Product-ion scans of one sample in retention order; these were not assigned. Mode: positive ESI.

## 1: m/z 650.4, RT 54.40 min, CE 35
{"peaks": [[191.0, 5], [235.0, 6], [381.1, 4], [423.3, 9], [481.1, 11], [597.1, 100]]}

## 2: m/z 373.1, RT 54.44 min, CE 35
{"peaks": [[211.0, 100]]}

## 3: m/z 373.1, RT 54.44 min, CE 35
{"peaks": [[211.0, 61], [212.0, 100]]}

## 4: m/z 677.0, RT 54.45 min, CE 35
{"peaks": [[385.0, 16], [431.5, 26], [479.3, 14], [490.3, 23], [503.1, 26], [514.4, 18], [515.3, 100], [539.3, 16], [547.3, 44], [550.9, 20], [567.5, 17], [593.4, 97], [595.6, 19], [610.5, 35], [623.5, 20], [628.7, 20], [629.4, 14], [630.7, 24], [637.0, 52], [641.1, 15], [645.4, 64], [658.4, 60]]}

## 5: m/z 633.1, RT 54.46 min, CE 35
{"peaks": [[198.0, 13], [202.9, 13], [286.2, 25], [359.5, 14], [383.2, 12], [389.0, 84], [463.7, 28], [470.3, 34], [471.3, 28], [479.5, 52], [480.8, 17], [485.2, 71], [487.1, 44], [489.6, 37], [493.1, 20], [509.1, 22], [534.9, 25], [538.9, 33], [552.9, 27], [614.2, 100], [615.2, 88], [626.5, 20]]}

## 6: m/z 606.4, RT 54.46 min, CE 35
{"peaks": [[321.1, 7], [379.1, 9], [410.1, 7], [437.2, 12], [553.1, 100], [577.2, 8], [588.0, 5]]}

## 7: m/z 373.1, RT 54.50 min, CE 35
{"peaks": [[211.0, 65], [212.1, 100]]}

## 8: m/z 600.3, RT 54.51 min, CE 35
{"peaks": [[420.3, 19], [438.3, 100]]}

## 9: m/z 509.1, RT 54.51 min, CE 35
{"peaks": [[188.9, 31], [205.4, 13], [277.1, 18], [286.9, 13], [293.0, 12], [299.3, 14], [301.1, 25], [379.1, 17], [397.3, 13], [422.1, 29], [427.5, 17], [447.0, 19], [463.3, 21], [465.1, 16], [466.4, 15], [468.1, 33], [472.9, 28], [475.4, 37], [490.7, 17], [491.6, 100], [492.6, 15], [500.2, 41]]}

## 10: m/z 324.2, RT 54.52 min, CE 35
{"peaks": [[268.2, 100]]}

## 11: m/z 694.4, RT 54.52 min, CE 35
{"peaks": [[235.1, 6], [279.0, 5], [467.2, 5], [525.2, 12], [641.1, 100], [647.8, 15]]}

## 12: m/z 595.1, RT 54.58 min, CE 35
{"peaks": [[287.1, 82], [288.1, 100], [291.0, 18], [292.1, 23], [309.0, 90], [310.1, 74], [329.2, 17], [330.1, 20], [395.1, 5], [557.5, 6], [577.7, 7], [578.3, 10], [587.0, 4]]}

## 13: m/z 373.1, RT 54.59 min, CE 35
{"peaks": [[211.0, 53], [212.0, 100]]}

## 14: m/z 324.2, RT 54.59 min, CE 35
{"peaks": [[268.1, 100]]}

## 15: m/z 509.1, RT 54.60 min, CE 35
{"peaks": [[241.2, 20], [258.4, 14], [299.3, 14], [305.0, 13], [317.4, 27], [333.3, 29], [347.1, 10], [372.3, 19], [388.0, 13], [398.2, 10], [405.4, 12], [422.4, 52], [435.3, 12], [439.0, 15], [449.4, 12], [463.3, 15], [464.0, 16], [467.8, 42], [474.4, 10], [477.0, 21], [490.9, 100], [491.8, 26]]}

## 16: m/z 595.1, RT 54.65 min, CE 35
{"peaks": [[287.0, 100], [288.1, 96], [291.2, 26], [292.2, 18], [309.0, 95], [310.2, 56], [329.3, 17], [330.2, 19], [396.1, 4], [453.2, 5], [537.7, 6], [577.7, 13], [578.5, 9], [595.5, 11]]}

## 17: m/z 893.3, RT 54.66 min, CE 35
{"peaks": [[490.4, 4], [613.3, 55], [645.5, 5], [770.3, 11], [861.2, 100]]}

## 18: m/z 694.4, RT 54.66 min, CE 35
{"peaks": [[235.0, 6], [467.2, 5], [525.2, 11], [641.1, 100]]}

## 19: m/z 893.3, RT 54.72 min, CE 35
{"peaks": [[613.2, 53], [645.3, 9], [770.3, 14], [771.3, 5], [861.2, 100]]}

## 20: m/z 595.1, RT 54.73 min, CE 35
{"peaks": [[287.2, 100], [291.2, 29], [309.0, 72], [329.1, 9], [577.2, 4]]}

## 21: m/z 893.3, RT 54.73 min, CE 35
{"peaks": [[613.3, 50], [614.2, 51], [645.2, 8], [646.2, 8], [738.3, 4], [770.3, 12], [771.3, 9], [861.3, 75], [862.3, 100]]}

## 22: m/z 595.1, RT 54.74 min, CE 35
{"peaks": [[287.1, 92], [288.1, 100], [291.1, 21], [292.1, 27], [308.9, 81], [310.1, 56], [329.3, 15], [330.3, 22], [404.0, 11], [447.6, 6], [466.0, 4], [506.2, 4], [537.3, 9], [560.4, 10], [567.6, 5], [577.9, 7]]}

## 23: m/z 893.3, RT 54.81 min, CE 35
{"peaks": [[613.3, 48], [645.3, 7], [770.2, 12], [861.2, 100]]}

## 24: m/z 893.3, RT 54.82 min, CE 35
{"peaks": [[613.2, 47], [614.3, 41], [645.2, 7], [646.2, 8], [770.3, 10], [771.3, 8], [861.2, 62], [862.3, 100]]}

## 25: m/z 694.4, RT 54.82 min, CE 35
{"peaks": [[235.0, 6], [467.1, 8], [525.0, 10], [641.1, 100]]}

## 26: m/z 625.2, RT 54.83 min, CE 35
{"peaks": [[177.0, 56], [195.1, 15], [227.1, 5], [267.0, 11], [287.2, 61], [317.2, 9], [321.1, 18], [329.2, 11], [331.1, 9], [339.1, 100], [367.0, 7], [436.2, 5], [459.2, 5], [463.4, 9], [467.2, 5], [506.7, 9], [549.1, 7], [587.3, 7], [589.3, 8], [596.8, 6], [607.1, 22], [619.1, 9]]}

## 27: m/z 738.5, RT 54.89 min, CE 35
{"peaks": [[234.9, 6], [279.0, 5], [425.2, 5], [511.0, 11], [569.2, 11], [643.0, 4], [684.7, 34], [685.3, 100], [720.0, 5]]}

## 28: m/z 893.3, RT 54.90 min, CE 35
{"peaks": [[613.2, 44], [614.3, 37], [645.2, 5], [770.3, 5], [771.3, 12], [861.2, 61], [862.4, 100]]}

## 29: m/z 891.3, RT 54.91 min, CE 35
{"peaks": [[458.1, 5], [490.2, 4], [522.3, 12], [573.3, 4], [611.3, 41], [643.2, 66], [769.9, 9], [770.5, 89], [805.3, 9], [815.4, 9], [859.3, 100]]}

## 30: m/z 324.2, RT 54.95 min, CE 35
{"peaks": [[268.1, 100]]}

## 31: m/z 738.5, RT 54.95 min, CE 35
{"peaks": [[233.3, 6], [235.0, 10], [279.1, 5], [511.1, 4], [569.2, 8], [643.0, 4], [685.2, 100]]}

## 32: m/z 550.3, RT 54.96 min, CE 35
{"peaks": [[175.0, 5], [203.0, 100], [221.1, 58], [262.9, 7], [294.9, 52], [303.2, 8], [312.9, 11], [352.4, 5], [353.3, 19], [359.4, 8], [383.1, 21], [400.4, 5], [401.3, 4], [410.1, 10], [490.7, 7], [492.1, 5], [496.3, 6], [532.1, 18], [533.0, 18], [543.1, 7]]}

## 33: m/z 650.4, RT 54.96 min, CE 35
{"peaks": [[365.2, 23], [423.2, 6], [481.2, 6], [597.2, 100]]}

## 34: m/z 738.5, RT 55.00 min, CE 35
{"peaks": [[234.9, 9], [511.1, 10], [569.3, 9], [685.1, 100], [720.4, 6]]}

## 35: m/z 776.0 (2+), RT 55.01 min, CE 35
{"peaks": [[466.2, 25], [484.3, 21], [613.3, 88], [614.2, 18], [666.8, 48], [710.3, 35], [715.5, 12], [726.6, 28], [757.7, 65], [758.4, 13], [825.5, 16], [840.4, 15], [920.2, 9], [921.2, 12], [938.5, 100], [953.5, 9], [1049.8, 8], [1067.6, 77], [1148.8, 17], [1219.7, 20], [1237.6, 9], [1332.5, 81]]}

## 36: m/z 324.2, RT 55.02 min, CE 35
{"peaks": [[268.1, 100]]}

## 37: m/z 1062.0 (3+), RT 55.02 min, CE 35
{"peaks": [[664.6, 24], [725.5, 30], [802.6, 21], [859.2, 52], [867.0, 28], [915.6, 68], [916.7, 26], [931.5, 31], [992.6, 86], [1000.6, 95], [1126.4, 100], [1134.0, 98], [1182.8, 61], [1198.7, 75], [1259.6, 30], [1260.2, 33], [1267.9, 40], [1449.8, 39], [1465.8, 41], [1732.8, 51], [1733.9, 23], [1999.9, 20]]}

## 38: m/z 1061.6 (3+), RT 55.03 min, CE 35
{"peaks": [[592.0, 33], [664.4, 15], [725.7, 28], [859.2, 45], [915.5, 71], [931.9, 27], [971.0, 16], [992.7, 100], [1000.7, 45], [1069.7, 15], [1126.3, 76], [1134.3, 40], [1135.9, 15], [1182.7, 54], [1198.5, 27], [1259.8, 22], [1393.4, 19], [1401.9, 17], [1449.9, 26], [1465.9, 42], [1732.9, 32], [1999.9, 16]]}

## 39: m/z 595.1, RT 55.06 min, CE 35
{"peaks": [[287.1, 100], [309.1, 13], [329.1, 8], [577.3, 4]]}

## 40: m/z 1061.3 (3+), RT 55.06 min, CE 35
{"peaks": [[591.8, 32], [648.5, 22], [664.5, 23], [725.5, 28], [859.2, 64], [867.0, 16], [915.5, 65], [931.4, 37], [992.6, 82], [1000.7, 68], [1126.3, 69], [1134.2, 34], [1182.7, 100], [1183.6, 14], [1198.6, 52], [1260.0, 57], [1267.6, 29], [1449.8, 24], [1465.7, 32], [1466.7, 14], [1733.0, 45], [1733.9, 17]]}

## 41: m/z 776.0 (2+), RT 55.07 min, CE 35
{"peaks": [[466.2, 10], [484.2, 44], [610.5, 9], [613.5, 80], [614.5, 11], [657.8, 23], [666.9, 81], [701.3, 19], [710.4, 61], [711.7, 14], [726.5, 33], [757.8, 49], [758.8, 9], [825.5, 22], [921.6, 14], [938.1, 50], [938.8, 35], [1067.6, 100], [1148.7, 19], [1219.7, 27], [1237.6, 24], [1332.7, 52]]}

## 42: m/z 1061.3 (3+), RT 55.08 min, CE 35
{"peaks": [[591.8, 27], [648.3, 32], [725.4, 57], [790.2, 15], [859.2, 41], [867.1, 21], [879.3, 16], [915.4, 81], [931.5, 36], [993.0, 53], [1000.5, 68], [1005.2, 17], [1069.7, 32], [1126.4, 82], [1134.3, 31], [1182.7, 79], [1198.6, 42], [1259.7, 81], [1449.5, 40], [1465.9, 100], [1733.1, 76], [1999.9, 31]]}

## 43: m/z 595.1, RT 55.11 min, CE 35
{"peaks": [[287.2, 100], [309.0, 10], [329.2, 7], [576.9, 4]]}

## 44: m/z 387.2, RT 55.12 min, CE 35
{"peaks": [[225.1, 88], [267.2, 29], [291.2, 18], [321.0, 9], [333.2, 14], [351.1, 16], [369.0, 100]]}

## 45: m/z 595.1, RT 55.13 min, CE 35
{"peaks": [[287.1, 100], [288.2, 98], [291.9, 6], [309.1, 7], [310.1, 13], [329.1, 6], [330.3, 8], [395.3, 6], [578.2, 20]]}

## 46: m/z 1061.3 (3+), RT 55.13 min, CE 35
{"peaks": [[810.2, 35], [858.0, 35], [859.4, 22], [867.2, 93], [915.5, 100], [931.6, 52], [932.6, 27], [992.5, 75], [1000.7, 49], [1004.6, 24], [1069.4, 22], [1126.2, 83], [1182.8, 45], [1198.0, 20], [1198.9, 65], [1205.7, 45], [1211.2, 87], [1259.8, 45], [1340.5, 23], [1449.8, 34], [1603.8, 33], [1733.0, 25]]}

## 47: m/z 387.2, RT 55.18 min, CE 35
{"peaks": [[225.0, 72], [267.1, 25], [291.2, 19], [321.1, 7], [333.1, 16], [351.1, 15], [369.2, 100]]}

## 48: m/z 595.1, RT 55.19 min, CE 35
{"peaks": [[287.1, 100], [308.9, 12], [329.2, 8], [576.7, 6]]}

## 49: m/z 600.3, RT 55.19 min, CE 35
{"peaks": [[420.4, 23], [438.4, 100]]}

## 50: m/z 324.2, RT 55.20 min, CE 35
{"peaks": [[268.1, 100]]}

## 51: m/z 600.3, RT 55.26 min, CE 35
{"peaks": [[420.4, 23], [438.3, 100]]}

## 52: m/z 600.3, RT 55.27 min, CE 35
{"peaks": [[420.4, 13], [421.3, 29], [438.3, 44], [439.3, 100], [455.3, 5], [583.3, 8]]}

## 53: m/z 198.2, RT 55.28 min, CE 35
{"peaks": [[66.9, 13], [68.8, 45], [70.9, 13], [71.9, 14], [78.9, 19], [80.9, 44], [82.8, 100], [92.8, 46], [94.9, 47], [96.9, 93], [99.9, 25], [106.9, 48], [109.0, 16], [111.0, 44], [114.0, 24], [120.9, 46], [124.9, 18], [128.0, 23], [141.9, 14], [152.0, 30], [163.0, 17], [180.0, 34]]}

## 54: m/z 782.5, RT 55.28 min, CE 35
{"peaks": [[235.0, 8], [277.0, 8], [278.8, 5], [555.0, 9], [613.0, 8], [708.3, 6], [729.2, 100], [764.1, 6]]}

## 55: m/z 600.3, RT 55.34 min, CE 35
{"peaks": [[420.3, 21], [438.3, 100]]}

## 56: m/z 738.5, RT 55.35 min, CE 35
{"peaks": [[234.9, 6], [276.8, 5], [427.2, 4], [453.1, 5], [511.2, 11], [569.1, 9], [576.4, 6], [627.3, 8], [685.0, 100]]}

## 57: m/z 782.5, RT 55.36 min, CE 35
{"peaks": [[279.0, 5], [497.3, 4], [513.0, 6], [555.3, 11], [613.2, 13], [729.1, 100], [729.8, 8], [764.4, 5]]}

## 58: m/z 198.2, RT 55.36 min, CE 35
{"peaks": [[66.8, 14], [68.8, 43], [71.9, 24], [78.9, 16], [80.8, 56], [82.9, 100], [85.9, 15], [92.9, 31], [94.9, 40], [96.8, 80], [100.0, 30], [107.0, 60], [111.0, 29], [114.0, 28], [120.9, 51], [124.9, 17], [128.0, 28], [135.1, 17], [152.0, 36], [156.2, 17], [163.2, 15], [180.0, 36]]}

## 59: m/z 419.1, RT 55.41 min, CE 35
{"peaks": [[257.0, 100], [401.1, 5]]}

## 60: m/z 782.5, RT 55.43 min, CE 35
{"peaks": [[235.0, 9], [323.0, 6], [453.3, 4], [531.6, 5], [555.2, 14], [613.0, 17], [637.4, 4], [729.2, 100], [764.1, 5], [764.8, 5]]}

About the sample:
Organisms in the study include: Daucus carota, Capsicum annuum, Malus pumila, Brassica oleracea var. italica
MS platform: LTQ-FT (Thermo Fisher Scientific)
Sample: organism: Fragaria x ananassa; isolate: KDRI2022_SE62_KP015; tissue: fruit
Study: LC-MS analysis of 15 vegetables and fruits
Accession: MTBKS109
